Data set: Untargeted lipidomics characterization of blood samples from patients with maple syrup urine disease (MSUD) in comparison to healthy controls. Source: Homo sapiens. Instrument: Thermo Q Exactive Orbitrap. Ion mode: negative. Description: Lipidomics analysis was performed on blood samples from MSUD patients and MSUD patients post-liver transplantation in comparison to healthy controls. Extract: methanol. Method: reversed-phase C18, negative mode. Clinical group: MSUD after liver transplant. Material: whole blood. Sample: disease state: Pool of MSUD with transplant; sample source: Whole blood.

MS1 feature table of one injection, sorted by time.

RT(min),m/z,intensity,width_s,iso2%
1.62,445.2961,2.9e4,3,-
1.62,281.1736,2.2e4,3,-
1.62,943.4728,1.8e4,3,-
1.62,588.3323,1.7e4,3,-
1.62,493.2769,1.5e4,4,-
1.62,618.3415,1.3e4,3,-
1.62,325.2384,1.2e4,5,-
1.62,427.2705,1.0e4,3,-
1.62,255.1239,9.8e3,6,-
1.62,755.8343,8.3e3,3,-
1.62,182.1178,8.1e3,8,-
1.62,287.9944,7.6e3,5,-
1.62,1135.6232,6.9e3,6,-
1.63,623.1648,1.0e5,3,49
1.63,542.2893,3.0e4,16,-
1.63,202.0286,2.9e4,7,-
1.63,911.4463,2.2e4,2,-
1.63,161.9126,7.6e3,3,-
1.63,285.1347,7.5e3,5,-
1.64,309.1744,1.7e5,3,-
1.64,146.9648,4.6e4,63,-
1.64,480.3104,4.2e4,5,-
1.64,627.1607,4.2e4,3,-
1.64,925.4623,3.4e4,3,-
1.64,899.4097,2.1e4,2,-
1.64,957.4882,2.0e4,3,-
1.64,580.3621,1.0e4,6,-
1.64,351.2544,1.0e4,21,-
1.64,516.2734,1.3e5,3,-
1.64,544.3047,7.4e4,4,-
1.64,297.0472,3.8e4,7,-
1.64,341.2701,1.6e4,18,-
1.64,570.3221,1.5e4,3,-
1.64,525.3256,1.5e4,4,-
1.64,256.1999,1.1e4,6,-
1.64,343.2127,8.5e3,6,-
1.64,246.9811,8.2e3,3,-
1.64,220.9956,7.5e3,2,-
1.64,166.0500,7.0e3,4,-
1.65,251.2016,8.8e3,3,-
1.65,719.8227,8.7e3,4,-
1.66,279.1637,8.2e4,3,-
1.66,529.7298,4.5e4,3,-
1.66,913.4248,3.3e4,4,-
1.66,514.2574,2.4e4,3,-
1.66,215.1648,1.4e4,29,-
1.66,981.4880,1.1e4,2,-
1.66,186.1573,9.7e3,46,-
1.66,317.2121,5.5e4,3,-
1.66,479.2834,4.0e4,3,-
1.66,241.0564,7.3e3,5,-
1.66,228.1602,7.2e3,4,-
1.67,313.0787,1.2e5,6,-
1.67,430.8709,2.0e4,14,-
1.67,500.2167,2.0e4,4,-
1.67,997.5199,1.7e4,3,-
1.67,315.0752,1.5e4,7,-
1.67,426.8768,1.4e4,12,-
1.68,492.2197,2.0e5,4,-
1.68,985.4462,4.0e4,3,-
1.68,379.2468,3.8e4,5,-
1.68,428.8737,2.9e4,8,-
1.68,520.2328,2.5e4,6,-
1.68,314.0780,2.5e4,6,-
1.68,179.6200,1.7e4,3,-
1.68,432.8680,1.0e4,3,-
1.68,324.1721,1.0e4,7,-
1.69,478.2941,2.5e5,3,-
1.69,568.2684,1.2e5,3,-
1.69,485.2118,8.3e4,4,-
1.69,470.2065,5.9e4,3,-
1.69,345.2438,3.3e4,4,-
1.69,514.7241,3.0e4,2,-
1.69,367.2132,2.4e4,3,-
1.69,377.2696,1.6e4,2,-
1.69,971.4308,1.6e4,4,-
1.69,548.2448,1.3e4,3,-
1.69,283.1190,1.1e4,6,-
1.69,143.9144,9.0e3,5,-
1.69,505.3538,8.9e3,7,-
1.69,141.0656,8.0e3,5,-
1.69,365.2698,9.5e4,3,-
1.69,393.1721,6.6e4,5,-
1.69,162.0615,4.1e4,4,-
1.69,498.2198,3.5e4,3,-
1.69,526.2325,3.1e4,5,-
1.69,476.2784,3.0e4,9,-
1.69,514.2322,2.4e4,5,-
1.69,409.1456,2.2e4,4,-
1.69,995.5043,2.0e4,2,-
1.69,519.2245,1.7e4,4,-
1.69,542.2466,1.7e4,9,-
1.69,513.2249,1.6e4,4,-
1.69,453.1808,1.5e4,3,-
1.69,316.8902,1.4e4,20,-
1.69,317.9769,1.4e4,53,-
1.69,202.9869,1.3e4,35,-
1.69,535.2370,1.2e4,2,-
1.69,626.2850,1.2e4,6,-
1.69,214.1526,1.1e4,7,-
1.69,469.0292,1.1e4,2,-
1.69,160.9382,9.9e3,4,-
1.69,447.1343,9.3e3,8,-
1.69,137.0231,7.4e3,3,-
1.70,353.2005,1.5e5,3,-
1.70,477.2143,9.9e4,3,-
1.70,506.2350,7.0e4,3,-
1.70,321.2436,5.8e4,6,-
1.70,396.1462,3.5e4,4,-
1.70,491.2119,3.0e4,2,-
1.70,955.4350,2.3e4,3,-
1.70,883.4148,1.9e4,3,-
1.70,541.2381,1.6e4,4,-
1.70,1288.3973,1.5e4,7,-
1.70,540.2733,1.5e4,2,-
1.70,141.0178,1.4e4,9,-
1.70,132.8665,1.2e4,36,-
1.70,306.2521,1.2e4,46,-
1.70,439.3430,1.1e4,6,-
1.70,351.2543,9.7e3,3,-
1.70,299.0443,8.2e3,6,-
1.70,136.0754,7.9e3,5,-
1.71,1011.5355,5.4e4,3,27
1.71,696.1657,2.9e4,11,-
1.71,523.2678,2.6e4,2,-
1.71,499.2275,2.3e4,3,-
1.71,941.4574,2.2e4,3,-
1.71,341.2122,2.2e4,3,-
1.71,999.5357,1.9e4,2,-
1.71,1307.4012,1.5e4,7,-
1.71,255.2465,1.3e4,11,-
1.71,734.8296,1.2e4,5,-
1.71,751.8312,1.1e4,11,-
1.71,195.9052,9.9e3,47,-
1.71,425.2547,8.2e3,4,-
1.72,1229.3319,1.7e5,8,39
1.72,1289.3902,1.2e5,8,36
1.72,233.1544,1.2e5,5,-
1.72,630.1779,7.9e4,10,-
1.72,1247.3423,6.9e4,8,42
1.72,514.6731,4.7e4,2,-
1.72,505.2279,4.5e4,4,-
1.72,672.2244,4.2e4,11,-
1.72,491.2301,3.8e4,3,-
1.72,654.1553,2.9e4,10,-
1.72,1227.3364,2.5e4,8,-
1.72,967.5091,2.4e4,2,-
1.72,509.2940,1.8e4,2,-
1.72,447.3114,1.7e4,3,-
1.72,534.2481,1.7e4,3,-
1.72,533.2404,1.6e4,5,-
1.72,225.1491,1.6e4,46,-
1.72,484.2224,1.4e4,4,-
1.72,520.1793,1.3e4,6,-
1.72,677.2279,1.2e4,7,-
1.72,292.2035,1.0e4,6,-
1.73,672.1884,1.4e5,13,-
1.73,615.1703,1.2e5,11,11
1.73,570.1731,7.1e4,11,-
1.73,939.4408,2.4e4,3,-
1.73,237.9163,1.1e4,28,-
1.73,653.5363,8.1e3,3,-
1.74,397.2266,7.6e4,4,-
1.74,481.3535,3.7e4,5,-
1.74,1287.3942,1.9e4,7,-
1.74,540.2487,1.3e4,8,-
1.74,712.1394,1.1e4,5,-
1.74,619.7966,1.1e4,3,-
1.74,526.3151,1.2e5,3,-
1.74,430.3175,3.9e4,3,-
1.74,523.3097,3.3e4,4,-
1.74,631.1842,2.8e4,9,-
1.74,373.2750,2.6e4,3,-
1.74,897.4303,2.4e4,3,-
1.74,1228.3398,2.1e4,8,-
1.74,660.1679,2.0e4,12,-
1.74,673.2277,1.9e4,12,-
1.74,1176.4209,1.6e4,2,-
1.74,623.6693,1.5e4,5,-
1.74,650.1395,1.3e4,7,-
1.75,619.2894,2.3e5,3,-
1.75,595.2893,1.1e5,3,-
1.75,463.1661,8.2e4,3,35
1.75,291.2001,6.8e4,12,-
1.75,512.2352,4.4e4,3,-
1.75,561.2510,4.2e4,2,-
1.75,489.3589,4.0e4,3,-
1.75,449.1504,2.0e4,2,-
1.75,674.2439,1.7e4,12,-
1.75,618.7901,1.6e4,14,-
1.75,953.4562,1.1e4,3,-
1.76,441.2528,4.5e4,4,-
1.76,249.1859,3.7e4,3,-
1.76,520.2683,3.6e4,3,-
1.76,457.3540,2.7e4,3,-
1.76,710.1504,2.6e4,11,-
1.76,435.3116,2.2e4,11,-
1.76,485.2789,2.2e4,6,-
1.76,389.2709,1.7e4,7,-
1.76,396.2521,1.6e4,5,-
1.76,981.5241,1.5e4,4,-
1.76,161.9345,1.4e4,31,-
1.76,281.2126,1.4e4,4,-
1.76,706.3943,1.1e4,3,-
1.76,171.0765,1.0e4,5,-
1.77,429.3010,8.1e4,3,-
1.77,570.2841,7.8e4,3,-
1.77,277.2173,6.8e4,6,-
1.77,429.3333,3.8e4,4,-
1.77,563.2183,3.4e4,3,-
1.77,480.3328,2.5e4,3,-
1.77,736.3690,1.9e4,5,-
1.77,529.3050,1.5e4,4,-
1.77,617.7822,1.4e4,2,-
1.77,1023.5363,1.3e4,2,-
1.78,618.2869,3.0e4,10,-
1.78,609.2822,2.4e4,13,-
1.78,505.2114,1.7e4,4,-
1.78,174.9331,1.7e4,34,-
1.78,650.3675,1.7e4,3,-
1.78,696.2018,1.4e4,7,-
1.78,367.2855,9.9e3,6,-
1.78,181.0974,8.8e3,4,-
1.79,225.1856,2.0e5,4,-
1.79,460.2451,7.7e4,4,-
1.79,993.4116,2.2e4,4,-
1.79,476.2192,1.6e4,4,-
1.79,762.3845,1.6e4,2,-
1.79,163.0866,9.4e3,4,-
1.79,287.1138,8.8e3,7,-
1.79,214.1526,8.1e3,3,-
1.80,664.3837,6.4e4,3,-
1.80,337.1845,4.7e4,10,-
1.80,925.4619,2.9e4,3,-
1.80,750.3845,2.3e4,4,-
1.80,617.2796,1.7e4,9,-
1.80,806.4101,1.6e4,3,-
1.80,738.3821,1.5e4,3,-
1.80,555.2731,1.4e4,3,-
1.80,504.3099,1.3e4,3,-
1.80,156.0655,1.1e4,2,-
1.80,768.3508,1.1e4,2,-
1.80,505.3539,1.1e4,7,-
1.80,163.0754,8.3e3,5,-
1.80,782.3673,4.9e4,3,-
1.80,680.3422,4.8e4,3,-
1.80,323.1899,4.0e4,4,-
1.80,390.6800,3.6e4,3,-
1.80,752.3938,3.6e4,3,-
1.80,769.3791,2.7e4,3,-
1.80,635.3805,2.1e4,2,-
1.80,525.2432,1.7e4,3,-
1.80,464.3464,1.5e4,4,-
1.80,764.3991,1.4e4,4,-
1.80,355.2856,1.1e4,9,-
1.81,694.3579,1.6e5,3,9
1.81,160.9344,9.6e4,65,-
1.81,421.2268,5.3e4,4,-
1.81,299.2229,1.5e4,26,-
1.81,197.0812,1.1e4,10,-
1.81,467.2866,1.0e4,4,-
1.82,323.2593,1.5e5,3,-
1.82,594.3416,9.9e4,3,-
1.82,600.3311,9.5e4,3,-
1.82,347.2594,8.2e4,3,-
1.82,546.2842,5.5e4,2,-
1.82,345.2437,4.0e4,3,-
1.82,311.2593,3.4e4,4,-
1.82,512.2991,2.6e4,2,-
1.82,557.3329,2.3e4,8,-
1.82,309.1534,9.1e3,4,-
1.83,507.2729,4.6e4,2,-
1.83,583.1871,4.1e4,3,-
1.83,604.7826,3.7e4,4,-
1.83,159.9381,3.6e4,56,-
1.83,404.6956,3.1e4,2,-
1.83,810.3988,2.3e4,3,-
1.83,447.3116,2.1e4,4,-
1.83,168.1020,9.4e3,2,-
1.84,457.2362,9.1e4,4,-
1.84,576.3310,8.8e4,5,-
1.84,321.2436,6.3e4,4,-
1.84,327.2540,4.1e4,4,-
1.84,523.3650,2.0e4,5,-
1.84,680.4152,1.8e4,2,-
1.84,788.3998,1.5e4,3,-
1.85,483.3693,5.4e4,10,-
1.85,610.2899,3.8e4,21,-
1.85,456.3332,3.5e4,3,-
1.85,339.1391,2.3e4,2,-
1.85,542.2891,1.9e4,7,-
1.85,810.5293,1.5e4,11,-
1.85,469.3537,1.2e4,2,-
1.85,221.1213,1.2e4,57,-
1.85,186.1572,1.0e4,7,-
1.85,275.1139,8.9e3,4,-
1.86,608.3573,2.1e5,2,8
1.86,424.2472,1.9e5,3,-
1.86,431.3166,1.1e5,2,-
1.86,433.2360,7.1e4,5,-
1.86,449.3274,6.3e4,3,-
1.86,722.3865,5.3e4,2,-
1.86,678.3992,2.8e4,3,-
1.86,357.2649,2.5e4,12,-
1.86,554.3475,2.0e4,2,-
1.86,423.1621,2.0e4,3,-
1.86,690.3986,2.0e4,2,-
1.86,493.3538,1.8e4,9,-
1.86,467.1957,1.8e4,3,-
1.86,736.4403,1.5e4,7,-
1.86,167.0704,1.4e4,40,-
1.86,778.4143,1.2e4,3,-
1.86,389.1803,1.1e4,5,-
1.86,776.3987,1.1e4,2,-
1.86,241.1192,1.0e4,3,-
1.86,316.9791,9.0e3,3,-
1.86,498.2627,2.4e5,3,-
1.86,407.1874,9.7e4,4,-
1.86,604.3639,8.1e4,3,-
1.86,147.7898,6.8e4,4,-
1.86,611.0370,5.3e4,3,-
1.86,183.0118,4.6e4,6,-
1.86,410.1620,4.5e4,4,-
1.86,622.3364,4.4e4,3,-
1.86,708.3735,3.7e4,4,-
1.86,441.3586,3.2e4,3,-
1.86,720.3703,3.1e4,4,-
1.86,437.2910,2.8e4,60,-
1.86,521.3484,2.4e4,6,-
1.86,365.2698,2.3e4,4,-
1.86,411.3118,2.2e4,7,-
1.86,651.3745,1.5e4,4,-
1.86,285.2074,1.4e4,40,-
1.86,146.8737,1.3e4,3,-
1.86,181.0861,1.1e4,30,-
1.86,415.2701,1.1e4,7,-
1.86,170.1176,1.0e4,4,-
1.86,281.2419,1.0e4,6,-
1.87,299.2592,2.7e5,10,-
1.87,572.3374,1.1e5,3,-
1.87,692.4146,5.1e4,4,-
1.87,621.3047,4.9e4,3,-
1.87,474.2629,4.9e4,4,-
1.87,250.1448,4.4e4,4,-
1.87,694.4301,4.1e4,3,-
1.87,367.2158,2.9e4,4,-
1.87,710.3463,2.8e4,2,-
1.87,413.2478,2.3e4,4,-
1.87,182.9877,2.2e4,83,-
1.87,601.7868,2.2e4,8,-
1.87,373.2745,1.7e4,2,-
1.87,425.1100,1.2e4,2,-
1.87,253.1445,1.0e4,7,-
1.88,213.1855,1.7e5,84,-
1.88,552.2953,8.4e4,3,-
1.88,584.7850,3.5e4,4,-
1.88,238.9125,3.3e4,38,-
1.88,537.4160,2.6e4,2,-
1.88,1107.5940,2.4e4,4,-
1.88,596.2739,1.9e4,14,-
1.88,524.7636,1.8e4,7,-
1.88,255.2466,1.4e4,10,-
1.88,309.1532,1.0e4,5,-
1.89,706.4297,5.6e4,3,-
1.89,794.4403,3.9e4,3,-
1.89,305.2157,3.5e4,7,-
1.89,609.7837,2.1e4,13,-
1.89,348.2628,1.8e4,6,-
1.89,138.0184,1.4e4,51,-
1.89,212.1288,1.2e4,5,-
1.89,297.1349,1.2e4,10,-
1.90,624.3157,1.8e5,3,-
1.90,566.3100,1.4e5,3,-
1.90,415.2632,9.3e4,3,-
1.90,523.7559,1.6e4,4,-
1.90,309.2801,1.6e4,41,-
1.90,267.1967,1.2e4,4,-
1.92,713.3536,8.4e4,2,-
1.92,437.3274,5.4e4,9,-
1.92,734.3897,4.6e4,4,-
1.92,737.4184,4.4e4,3,-
1.92,462.2605,3.5e4,4,-
1.92,580.2790,3.4e4,19,-
1.92,650.3677,3.0e4,5,-
1.92,704.4150,2.6e4,3,-
1.92,648.3523,2.3e4,3,-
1.92,650.3322,2.1e4,4,-
1.92,425.3276,1.8e4,6,-
1.92,634.7926,1.7e4,6,-
1.92,718.4300,1.7e4,5,-
1.92,634.3353,1.7e4,3,-
1.92,299.2504,1.6e4,7,-
1.92,712.8339,1.5e4,10,-
1.92,301.2174,1.2e4,7,-
1.92,219.0506,1.2e4,8,-
1.93,570.3415,1.5e5,3,-
1.93,275.2018,7.8e4,6,-
1.93,720.4461,7.3e4,5,-
1.93,489.3589,3.4e4,5,-
1.93,953.4934,3.2e4,2,-
